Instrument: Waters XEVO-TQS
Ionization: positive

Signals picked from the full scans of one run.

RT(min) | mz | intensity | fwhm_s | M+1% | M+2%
1.82 | 98.078 | 3.7e6 | 22 | - | -
1.82 | 327.650 | 3.5e6 | 18 | - | -
1.82 | 328.163 | 3.5e6 | 27 | - | -
1.82 | 87.575 | 3.0e6 | 20 | - | -
1.82 | 128.498 | 2.7e6 | 98 | - | -
1.82 | 153.218 | 2.7e6 | 16 | - | -
1.85 | 126.257 | 7.4e6 | 59 | - | -
1.85 | 194.139 | 7.1e6 | 49 | - | -
1.85 | 126.193 | 6.4e6 | 61 | - | -
1.85 | 128.306 | 4.6e6 | 51 | - | -
1.85 | 170.701 | 4.0e6 | 65 | - | -
1.85 | 170.829 | 3.6e6 | 47 | - | -
1.85 | 101.344 | 3.6e6 | 22 | - | -
1.85 | 88.023 | 3.5e6 | 196 | - | -
1.85 | 122.094 | 3.4e6 | 41 | - | -
1.85 | 193.755 | 3.2e6 | 10 | - | -
1.85 | 194.459 | 3.2e6 | 63 | - | -
1.85 | 122.158 | 3.2e6 | 12 | - | -
1.85 | 170.637 | 2.9e6 | 18 | - | -
1.85 | 182.292 | 2.5e6 | 16 | - | -
1.89 | 87.063 | 8.5e6 | 39 | - | -
1.89 | 86.742 | 6.1e6 | 71 | - | -
1.89 | 86.678 | 6.0e6 | 39 | - | -
1.89 | 125.681 | 4.3e6 | 41 | - | -
1.89 | 85.333 | 3.3e6 | 14 | - | -
1.89 | 133.622 | 2.7e6 | 14 | - | -
1.89 | 177.233 | 2.5e6 | 12 | - | -
1.92 | 128.370 | 5.8e6 | 45 | - | -
1.92 | 113.000 | 5.5e6 | 75 | - | -
1.92 | 141.947 | 4.4e6 | 16 | - | -
1.92 | 125.616 | 3.7e6 | 53 | - | -
1.92 | 141.755 | 3.6e6 | 16 | - | -
1.92 | 100.704 | 3.6e6 | 27 | - | -
1.92 | 223.084 | 3.1e6 | 84 | - | -
1.92 | 225.133 | 3.1e6 | 14 | - | -
1.92 | 179.154 | 2.9e6 | 71 | - | -
1.95 | 388.415 | 1.9e7 | 6 | - | -
1.95 | 388.031 | 1.9e7 | 6 | - | -
1.95 | 387.967 | 1.7e7 | 6 | - | -
1.95 | 194.395 | 3.8e6 | 35 | - | -
1.95 | 178.514 | 3.7e6 | 116 | - | -
1.95 | 96.861 | 3.5e6 | 29 | - | -
1.95 | 117.675 | 2.7e6 | 37 | - | -
1.99 | 192.218 | 1.0e7 | 8 | - | -
1.99 | 128.114 | 1.0e7 | 31 | - | -
1.99 | 127.922 | 7.2e6 | 47 | - | -
1.99 | 125.937 | 7.0e6 | 63 | - | -
1.99 | 192.154 | 6.8e6 | 14 | - | -
1.99 | 191.962 | 6.7e6 | 8 | - | -
1.99 | 126.129 | 6.7e6 | 39 | - | -
1.99 | 128.178 | 6.5e6 | 27 | - | -
1.99 | 192.346 | 6.5e6 | 10 | - | -
1.99 | 192.282 | 6.4e6 | 8 | - | -
1.99 | 127.986 | 6.3e6 | 41 | - | -
1.99 | 125.873 | 6.0e6 | 65 | - | -
1.99 | 191.834 | 5.8e6 | 8 | - | -
1.99 | 127.666 | 5.6e6 | 51 | - | -
1.99 | 156.100 | 4.0e6 | 16 | - | -
1.99 | 156.036 | 3.7e6 | 14 | - | -
1.99 | 160.583 | 3.1e6 | 108 | - | -
1.99 | 223.276 | 3.1e6 | 18 | - | -
1.99 | 97.694 | 3.0e6 | 12 | - | -
1.99 | 126.449 | 2.9e6 | 22 | - | -
1.99 | 145.789 | 2.9e6 | 41 | - | -
1.99 | 171.469 | 2.7e6 | 14 | - | -
1.99 | 169.100 | 1.9e6 | 16 | - | -
2.02 | 111.976 | 7.1e6 | 31 | - | -
2.02 | 111.655 | 5.3e6 | 12 | - | -
2.02 | 84.757 | 5.1e6 | 75 | - | -
2.02 | 112.168 | 5.0e6 | 37 | - | -
2.02 | 111.847 | 4.5e6 | 53 | - | -
2.02 | 111.719 | 4.4e6 | 24 | - | -
2.02 | 221.034 | 3.6e6 | 27 | - | -
2.02 | 100.896 | 3.5e6 | 29 | - | -
2.02 | 97.886 | 3.2e6 | 31 | - | -
2.02 | 112.680 | 3.2e6 | 14 | - | -
2.02 | 112.360 | 3.2e6 | 33 | - | -
2.02 | 156.292 | 3.2e6 | 16 | - | -
2.02 | 96.797 | 3.1e6 | 27 | - | -
2.02 | 222.891 | 3.0e6 | 51 | - | -
2.02 | 252.156 | 3.0e6 | 18 | - | -
2.02 | 145.533 | 2.1e6 | 14 | - | -
2.06 | 112.232 | 5.7e6 | 53 | - | -
2.06 | 112.296 | 4.9e6 | 45 | - | -
2.06 | 101.280 | 4.0e6 | 35 | - | -
2.06 | 146.366 | 3.8e6 | 110 | - | -
2.06 | 139.129 | 3.2e6 | 27 | - | -
2.06 | 145.982 | 3.2e6 | 16 | - | -
2.06 | 132.085 | 3.0e6 | 22 | - | -
2.06 | 139.001 | 2.7e6 | 12 | - | -
2.09 | 111.271 | 1.2e7 | 20 | - | -
2.09 | 111.335 | 1.1e7 | 24 | - | -
2.09 | 126.321 | 6.1e6 | 55 | - | -
2.09 | 100.960 | 5.0e6 | 71 | - | -
2.09 | 118.188 | 4.2e6 | 90 | - | -
2.09 | 142.203 | 3.9e6 | 37 | - | -
2.09 | 111.527 | 3.8e6 | 14 | - | -
2.09 | 123.823 | 3.6e6 | 27 | - | -
2.09 | 193.691 | 3.1e6 | 45 | - | -
2.09 | 154.883 | 3.0e6 | 22 | - | -
2.09 | 122.222 | 2.7e6 | 43 | - | -
2.09 | 181.780 | 2.4e6 | 29 | - | -
2.12 | 234.098 | 3.4e6 | 71 | - | -
2.12 | 179.090 | 3.3e6 | 16 | - | -
2.12 | 235.442 | 3.0e6 | 33 | - | -
2.12 | 222.763 | 3.0e6 | 51 | - | -
2.16 | 85.205 | 7.3e6 | 18 | - | -
2.16 | 85.141 | 6.1e6 | 43 | - | -
2.16 | 153.090 | 5.3e6 | 12 | - | -
2.16 | 85.269 | 4.7e6 | 90 | - | -
2.16 | 113.128 | 4.7e6 | 73 | - | -
2.16 | 220.778 | 4.5e6 | 53 | - | -
2.16 | 233.778 | 3.9e6 | 45 | - | -
2.16 | 150.656 | 3.7e6 | 61 | - | -
2.16 | 151.105 | 3.4e6 | 49 | - | -
2.16 | 121.966 | 3.3e6 | 41 | - | -
2.16 | 145.661 | 3.0e6 | 33 | - | -
2.16 | 122.030 | 2.7e6 | 12 | - | -
2.16 | 199.198 | 2.6e6 | 20 | - | -
2.19 | 148.671 | 1.0e7 | 8 | - | -
2.19 | 148.991 | 1.0e7 | 10 | - | -
2.19 | 148.863 | 9.6e6 | 8 | - | -
2.19 | 148.799 | 9.0e6 | 8 | - | -
2.19 | 148.607 | 8.7e6 | 8 | - | -
2.19 | 148.927 | 8.4e6 | 10 | - | -
2.19 | 148.735 | 7.6e6 | 10 | - | -
2.19 | 149.120 | 7.5e6 | 8 | - | -
2.19 | 149.248 | 7.3e6 | 10 | - | -
2.19 | 149.055 | 6.9e6 | 14 | - | -
2.19 | 149.184 | 6.8e6 | 10 | - | -
2.19 | 149.312 | 6.2e6 | 10 | - | -
2.19 | 150.016 | 6.1e6 | 27 | - | -
2.19 | 148.543 | 6.1e6 | 8 | - | -
2.19 | 194.075 | 5.8e6 | 53 | - | -
2.19 | 150.080 | 5.5e6 | 126 | - | -
2.19 | 233.842 | 3.9e6 | 77 | - | -
2.19 | 122.158 | 3.7e6 | 90 | - | -
2.19 | 149.632 | 3.6e6 | 145 | - | -
2.19 | 100.640 | 3.3e6 | 35 | - | -
2.19 | 146.046 | 3.2e6 | 59 | - | -
2.19 | 153.154 | 2.7e6 | 16 | - | -
2.19 | 239.285 | 2.0e6 | 18 | - | -
2.23 | 131.380 | 1.5e7 | 41 | - | -
2.23 | 233.970 | 3.6e6 | 86 | - | -
2.23 | 117.803 | 3.4e6 | 43 | - | -
2.23 | 223.212 | 3.4e6 | 12 | - | -
2.23 | 149.376 | 3.3e6 | 8 | - | -
2.23 | 109.222 | 3.2e6 | 24 | - | -
2.23 | 121.838 | 3.0e6 | 80 | - | -
2.23 | 152.642 | 2.9e6 | 22 | - | -
2.23 | 152.770 | 2.7e6 | 22 | - | -
2.23 | 223.148 | 2.7e6 | 27 | - | -
2.23 | 194.587 | 2.5e6 | 16 | - | -
2.26 | 221.739 | 3.7e6 | 237 | - | -
2.26 | 118.316 | 3.3e6 | 53 | - | -
2.26 | 134.198 | 3.0e6 | 20 | - | -
2.26 | 222.827 | 2.6e6 | 20 | - | -
2.29 | 217.128 | 6.8e6 | 14 | - | -
2.29 | 217.000 | 6.6e6 | 12 | - | -
2.29 | 217.064 | 6.3e6 | 12 | - | -
2.29 | 216.872 | 6.1e6 | 12 | - | -
2.29 | 217.320 | 5.6e6 | 22 | - | -
2.29 | 217.192 | 5.3e6 | 12 | - | -
2.29 | 98.270 | 3.9e6 | 22 | - | -
2.29 | 182.228 | 3.2e6 | 43 | - | -
2.29 | 172.814 | 3.1e6 | 20 | - | -
2.29 | 182.164 | 2.8e6 | 67 | - | -
2.29 | 173.006 | 2.6e6 | 10 | - | -
2.29 | 328.163 | 2.2e6 | 12 | - | -
2.29 | 239.157 | 2.1e6 | 16 | - | -
2.33 | 453.275 | 7.9e7 | 6 | - | -
2.33 | 453.339 | 7.8e7 | 12 | - | -
2.33 | 453.403 | 7.8e7 | 10 | - | -
2.33 | 453.211 | 7.4e7 | 6 | - | -
2.33 | 453.083 | 7.4e7 | 10 | - | -
2.33 | 453.467 | 7.0e7 | 6 | - | -
2.33 | 453.019 | 6.7e7 | 12 | - | -
2.33 | 453.531 | 6.4e7 | 6 | - | -
2.33 | 453.595 | 5.8e7 | 6 | - | -
2.33 | 453.659 | 4.1e7 | 8 | - | -
2.33 | 217.256 | 6.9e6 | 10 | - | -
2.33 | 216.936 | 6.9e6 | 14 | - | -
2.33 | 216.744 | 6.7e6 | 12 | - | -
2.33 | 84.949 | 6.4e6 | 71 | - | -
2.33 | 216.808 | 5.6e6 | 20 | - | -
2.33 | 146.110 | 4.0e6 | 14 | - | -
2.33 | 217.384 | 4.0e6 | 24 | - | -
2.33 | 292.881 | 2.1e6 | 20 | - | -
2.36 | 131.444 | 9.2e6 | 20 | - | -
2.36 | 227.566 | 3.7e6 | 14 | - | -
2.36 | 233.906 | 3.1e6 | 118 | - | -
2.36 | 238.964 | 2.7e6 | 43 | - | -
2.36 | 235.507 | 2.6e6 | 94 | - | -
2.36 | 222.956 | 2.6e6 | 33 | - | -
2.36 | 234.226 | 2.5e6 | 22 | - | -
2.40 | 131.188 | 1.9e7 | 10 | - | -
2.40 | 131.252 | 1.8e7 | 12 | - | -
2.40 | 131.316 | 1.6e7 | 10 | - | -
2.40 | 112.168 | 4.8e6 | 27 | - | -
2.40 | 110.695 | 4.8e6 | 22 | - | -
